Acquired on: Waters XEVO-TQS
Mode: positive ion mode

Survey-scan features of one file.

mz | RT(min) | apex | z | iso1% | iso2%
165.129 | 10.11 | 1.0e7 | - | - | -
94.876 | 10.13 | 2.0e7 | - | - | -
96.733 | 10.13 | 1.5e7 | - | - | -
177.105 | 10.13 | 1.3e7 | - | - | -
177.169 | 10.13 | 1.3e7 | - | - | -
88.600 | 10.13 | 1.1e7 | - | - | -
147.326 | 10.13 | 1.1e7 | - | - | -
150.977 | 10.14 | 1.7e7 | - | - | -
94.684 | 10.14 | 1.7e7 | - | - | -
95.324 | 10.14 | 1.6e7 | - | - | -
122.735 | 10.14 | 1.4e7 | - | - | -
327.458 | 10.14 | 1.3e7 | - | - | -
89.368 | 10.14 | 1.1e7 | - | - | -
292.689 | 10.16 | 1.7e7 | - | - | -
284.109 | 10.16 | 1.3e7 | - | - | -
145.277 | 10.16 | 1.1e7 | - | - | -
109.222 | 10.18 | 1.5e7 | - | - | -
285.069 | 10.18 | 1.2e7 | - | - | -
283.981 | 10.21 | 1.2e7 | - | - | -
285.133 | 10.21 | 1.2e7 | - | - | -
284.557 | 10.21 | 1.2e7 | - | - | -
779.728 | 10.21 | 1.1e7 | - | - | -
585.999 | 10.21 | 1.0e7 | - | - | -
214.759 | 10.23 | 1.4e7 | - | - | -
106.084 | 10.23 | 1.1e7 | - | - | -
109.094 | 10.24 | 1.4e7 | - | - | -
275.144 | 10.24 | 1.3e7 | - | - | -
109.350 | 10.24 | 1.2e7 | - | - | -
285.261 | 10.24 | 1.2e7 | - | - | -
106.916 | 10.24 | 1.1e7 | - | - | -
275.336 | 10.26 | 1.2e7 | - | - | -
107.044 | 10.26 | 1.2e7 | - | - | -
110.951 | 10.26 | 1.1e7 | - | - | -
176.913 | 10.26 | 1.1e7 | - | - | -
179.090 | 10.26 | 1.1e7 | - | - | -
150.849 | 10.28 | 1.6e7 | - | - | -
326.690 | 10.28 | 1.4e7 | - | - | -
604.565 | 10.28 | 1.3e7 | - | - | -
285.389 | 10.28 | 1.2e7 | - | - | -
214.887 | 10.28 | 1.1e7 | - | - | -
120.749 | 10.29 | 2.0e7 | - | - | -
120.685 | 10.29 | 1.9e7 | - | - | -
150.785 | 10.29 | 1.4e7 | - | - | -
284.493 | 10.29 | 1.3e7 | - | - | -
284.365 | 10.29 | 1.3e7 | - | - | -
215.271 | 10.29 | 1.3e7 | - | - | -
285.069 | 10.29 | 1.2e7 | - | - | -
108.837 | 10.29 | 1.2e7 | - | - | -
206.178 | 10.29 | 1.1e7 | - | - | -
206.242 | 10.29 | 1.1e7 | - | - | -
149.824 | 10.31 | 1.6e7 | - | - | -
206.114 | 10.31 | 1.1e7 | - | - | -
214.823 | 10.33 | 1.2e7 | - | - | -
136.696 | 10.33 | 1.2e7 | - | - | -
107.236 | 10.33 | 1.1e7 | - | - | -
124.976 | 10.33 | 9.9e6 | - | - | -
121.326 | 10.34 | 1.8e7 | - | - | -
120.621 | 10.34 | 1.5e7 | - | - | -
122.735 | 10.34 | 1.3e7 | - | - | -
105.956 | 10.34 | 1.3e7 | - | - | -
205.602 | 10.34 | 1.3e7 | - | - | -
777.935 | 10.34 | 1.2e7 | - | - | -
135.031 | 10.34 | 1.2e7 | - | - | -
111.143 | 10.34 | 1.1e7 | - | - | -
121.966 | 10.34 | 1.0e7 | - | - | -
121.390 | 10.36 | 1.2e7 | - | - | -
279.562 | 10.38 | 1.0e7 | - | - | -
109.030 | 10.39 | 1.6e7 | - | - | -
604.501 | 10.39 | 1.5e7 | - | - | -
151.233 | 10.39 | 1.4e7 | - | - | -
604.437 | 10.39 | 1.4e7 | - | - | -
177.169 | 10.39 | 1.2e7 | - | - | -
603.989 | 10.39 | 1.1e7 | - | - | -
149.696 | 10.41 | 1.4e7 | - | - | -
215.143 | 10.41 | 1.3e7 | - | - | -
214.951 | 10.41 | 1.2e7 | - | - | -
327.458 | 10.41 | 1.2e7 | - | - | -
718.396 | 10.41 | 1.2e7 | - | - | -
285.197 | 10.41 | 1.1e7 | - | - | -
205.986 | 10.41 | 1.1e7 | - | - | -
206.050 | 10.41 | 1.1e7 | - | - | -
125.040 | 10.41 | 1.0e7 | - | - | -
125.232 | 10.41 | 9.5e6 | - | - | -
542.270 | 10.41 | 9.2e6 | - | - | -
150.336 | 10.43 | 1.6e7 | - | - | -
135.479 | 10.43 | 1.2e7 | - | - | -
284.301 | 10.44 | 1.3e7 | - | - | -
84.693 | 10.44 | 1.3e7 | - | - | -
215.207 | 10.44 | 1.3e7 | - | - | -
176.849 | 10.44 | 1.1e7 | - | - | -
135.159 | 10.44 | 1.1e7 | - | - | -
150.272 | 10.46 | 1.8e7 | - | - | -
149.632 | 10.46 | 1.5e7 | - | - | -
604.117 | 10.46 | 1.4e7 | - | - | -
151.361 | 10.46 | 1.2e7 | - | - | -
177.233 | 10.46 | 1.2e7 | - | - | -
150.400 | 10.46 | 1.1e7 | - | - | -
631.839 | 10.48 | 1.7e7 | - | - | -
135.095 | 10.48 | 1.3e7 | - | - | -
110.887 | 10.48 | 1.2e7 | - | - | -
134.967 | 10.48 | 1.2e7 | - | - | -
105.123 | 10.48 | 1.1e7 | - | - | -
107.108 | 10.48 | 1.1e7 | - | - | -
134.838 | 10.48 | 1.0e7 | - | - | -
118.380 | 10.49 | 1.3e7 | - | - | -
106.212 | 10.49 | 1.1e7 | - | - | -
106.852 | 10.49 | 1.1e7 | - | - | -
122.094 | 10.49 | 1.1e7 | - | - | -
133.430 | 10.49 | 1.0e7 | - | - | -
111.271 | 10.49 | 9.9e6 | - | - | -
105.763 | 10.49 | 9.3e6 | - | - | -
718.204 | 10.51 | 1.1e7 | - | - | -
130.163 | 10.51 | 1.0e7 | - | - | -
162.888 | 10.51 | 9.7e6 | - | - | -
106.148 | 10.53 | 1.4e7 | - | - | -
276.681 | 10.53 | 1.1e7 | - | - | -
293.649 | 10.53 | 9.7e6 | - | - | -
107.172 | 10.54 | 1.2e7 | - | - | -
106.084 | 10.54 | 1.1e7 | - | - | -
586.703 | 10.54 | 1.1e7 | - | - | -
277.641 | 10.54 | 1.1e7 | - | - | -
56.641 | 10.56 | 1.3e7 | - | - | -
225.389 | 10.56 | 1.1e7 | - | - | -
106.916 | 10.56 | 1.1e7 | - | - | -
604.629 | 10.56 | 1.0e7 | - | - | -
284.877 | 10.56 | 9.3e6 | - | - | -
85.141 | 10.58 | 1.9e7 | - | - | -
215.271 | 10.58 | 1.4e7 | - | - | -
718.524 | 10.58 | 1.4e7 | - | - | -
284.429 | 10.58 | 1.3e7 | - | - | -
82.900 | 10.58 | 1.3e7 | - | - | -
96.669 | 10.58 | 1.2e7 | - | - | -
542.462 | 10.58 | 1.0e7 | - | - | -
285.133 | 10.61 | 1.1e7 | - | - | -
632.031 | 10.61 | 1.1e7 | - | - | -
109.350 | 10.61 | 1.1e7 | - | - | -
136.760 | 10.61 | 1.1e7 | - | - | -
125.104 | 10.61 | 1.0e7 | - | - | -
163.080 | 10.61 | 1.0e7 | - | - | -
284.045 | 10.63 | 1.3e7 | - | - | -
117.611 | 10.63 | 1.3e7 | - | - | -
224.749 | 10.64 | 1.0e7 | - | - | -
111.015 | 10.64 | 9.9e6 | - | - | -
632.095 | 10.66 | 1.1e7 | - | - | -
604.053 | 10.68 | 1.3e7 | - | - | -
135.159 | 10.68 | 1.1e7 | - | - | -
150.913 | 10.69 | 1.6e7 | - | - | -
135.479 | 10.69 | 1.3e7 | - | - | -
151.361 | 10.69 | 1.2e7 | - | - | -
176.785 | 10.69 | 9.8e6 | - | - | -
134.902 | 10.71 | 1.3e7 | - | - | -
57.346 | 10.71 | 1.1e7 | - | - | -
177.169 | 10.73 | 1.2e7 | - | - | -
275.016 | 10.73 | 1.0e7 | - | - | -
327.458 | 10.74 | 1.1e7 | - | - | -
206.306 | 10.74 | 1.1e7 | - | - | -
56.641 | 10.74 | 1.1e7 | - | - | -
136.696 | 10.74 | 1.0e7 | - | - | -
206.178 | 10.74 | 1.0e7 | - | - | -
285.389 | 10.74 | 1.0e7 | - | - | -
616.409 | 10.74 | 1.0e7 | - | - | -
206.114 | 10.76 | 1.5e7 | - | - | -
83.220 | 10.76 | 1.1e7 | - | - | -
105.891 | 10.76 | 1.0e7 | - | - | -
718.588 | 10.76 | 1.0e7 | - | - | -
105.827 | 10.76 | 9.1e6 | - | - | -
82.900 | 10.78 | 1.2e7 | - | - | -
124.976 | 10.78 | 1.2e7 | - | - | -
137.080 | 10.79 | 1.1e7 | - | - | -
106.980 | 10.81 | 1.2e7 | - | - | -
542.270 | 10.81 | 1.0e7 | - | - | -
285.325 | 10.83 | 1.2e7 | - | - | -
282.252 | 10.83 | 9.9e6 | - | - | -
118.380 | 10.84 | 1.1e7 | - | - | -
106.916 | 10.84 | 1.1e7 | - | - | -
214.759 | 10.86 | 1.4e7 | - | - | -
214.887 | 10.86 | 1.1e7 | - | - | -
215.399 | 10.86 | 9.4e6 | - | - | -
176.977 | 10.88 | 1.2e7 | - | - | -
282.380 | 10.88 | 1.2e7 | - | - | -
268.420 | 10.88 | 1.2e7 | - | - | -
284.941 | 10.88 | 1.1e7 | - | - | -
271.174 | 10.88 | 1.0e7 | - | - | -
176.849 | 10.88 | 9.5e6 | - | - | -
80.594 | 10.91 | 9.4e6 | - | - | -
194.779 | 10.93 | 1.3e7 | - | - | -
604.565 | 10.93 | 1.1e7 | - | - | -
136.952 | 10.93 | 1.1e7 | - | - | -
70.539 | 10.94 | 1.1e7 | - | - | -
542.398 | 10.94 | 1.1e7 | - | - | -
705.848 | 10.94 | 9.8e6 | - | - | -
114.025 | 10.94 | 9.2e6 | - | - | -
70.603 | 10.96 | 2.0e7 | - | - | -
118.380 | 10.96 | 1.2e7 | - | - | -
129.971 | 10.96 | 1.1e7 | - | - | -
215.335 | 10.96 | 1.0e7 | - | - | -
705.400 | 10.98 | 2.0e7 | - | - | -
56.705 | 10.98 | 1.7e7 | - | - | -
391.744 | 10.98 | 1.2e7 | - | - | -
121.902 | 10.98 | 1.1e7 | - | - | -
